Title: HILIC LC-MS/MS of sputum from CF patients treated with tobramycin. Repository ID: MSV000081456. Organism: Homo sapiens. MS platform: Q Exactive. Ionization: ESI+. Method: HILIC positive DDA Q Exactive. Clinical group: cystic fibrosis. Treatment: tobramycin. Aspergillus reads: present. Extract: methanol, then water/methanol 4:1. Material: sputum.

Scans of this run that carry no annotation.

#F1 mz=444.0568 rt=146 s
88.0638 | 203
155.1955 | 48
177.0435 | 999
179.0410 | 494
181.1352 | 46
283.0483 | 190
285.0467 | 280
338.0480 | 87
340.0472 | 60

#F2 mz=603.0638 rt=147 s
88.0638 | 113
105.0905 | 25
177.0434 | 999
179.0408 | 393
230.0466 | 47
257.2395 | 25
283.0490 | 568
285.0459 | 588
336.0528 | 406
338.0496 | 471
340.0476 | 31
391.0522 | 40
444.0586 | 51
502.2278 | 29

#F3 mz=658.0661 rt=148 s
88.0636 | 181
177.0436 | 999
179.0406 | 661
181.0361 | 31
227.2015 | 62
232.0437 | 38
283.0492 | 564
284.0503 | 30
285.0463 | 816
287.0437 | 245
336.0526 | 227
338.0499 | 544
340.0488 | 136
349.0169 | 33

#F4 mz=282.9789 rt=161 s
89.0598 | 38
128.0455 | 36
132.9585 | 22
133.0854 | 24
152.0567 | 999
168.0514 | 55
223.9865 | 46
239.1496 | 23
241.9526 | 449
242.9360 | 37
242.9582 | 47
255.0157 | 45
259.9630 | 208
282.9797 | 23

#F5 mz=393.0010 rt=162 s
112.0505 | 35
136.0623 | 68
152.0566 | 839
195.1236 | 39
223.9875 | 38
241.9523 | 999
242.9558 | 45
259.9406 | 39
259.9639 | 445
272.1873 | 32
282.9799 | 41
357.0268 | 205

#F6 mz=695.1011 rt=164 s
94.8804 | 49
124.9176 | 50
152.0568 | 859
172.9098 | 59
241.9523 | 999
259.9636 | 281
357.0256 | 383
393.0026 | 580
394.0020 | 92
446.2980 | 63

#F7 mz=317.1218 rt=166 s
152.0569 | 129
166.0724 | 999
167.0565 | 22
167.0754 | 68
191.9966 | 302
207.9920 | 145
223.9862 | 24
235.9866 | 202

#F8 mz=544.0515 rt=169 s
79.8959 | 40
90.1018 | 40
128.0190 | 52
145.0053 | 54
152.0567 | 923
170.0598 | 48
241.9526 | 999
259.9624 | 382
282.9821 | 48
357.0256 | 241
393.0031 | 238

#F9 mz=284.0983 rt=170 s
152.0567 | 999
153.0610 | 68
239.1489 | 26
242.9541 | 35
243.9499 | 224
244.9344 | 37
260.9639 | 22
261.9606 | 127

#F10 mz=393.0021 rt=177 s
112.0510 | 22
152.0566 | 738
153.0596 | 22
223.9861 | 29
241.9524 | 999
242.9543 | 126
259.9629 | 314
282.9800 | 34
313.9267 | 31
357.0264 | 131
358.0273 | 33
369.9195 | 25

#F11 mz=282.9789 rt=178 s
89.0598 | 71
128.0455 | 22
133.0858 | 32
152.0567 | 999
223.9869 | 32
241.9526 | 336
242.2841 | 29
242.9360 | 31
242.9580 | 45
259.9629 | 174

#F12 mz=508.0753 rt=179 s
152.0568 | 173
241.9525 | 79
340.0004 | 42
357.0257 | 999
358.0251 | 209
371.1207 | 41
375.0389 | 42
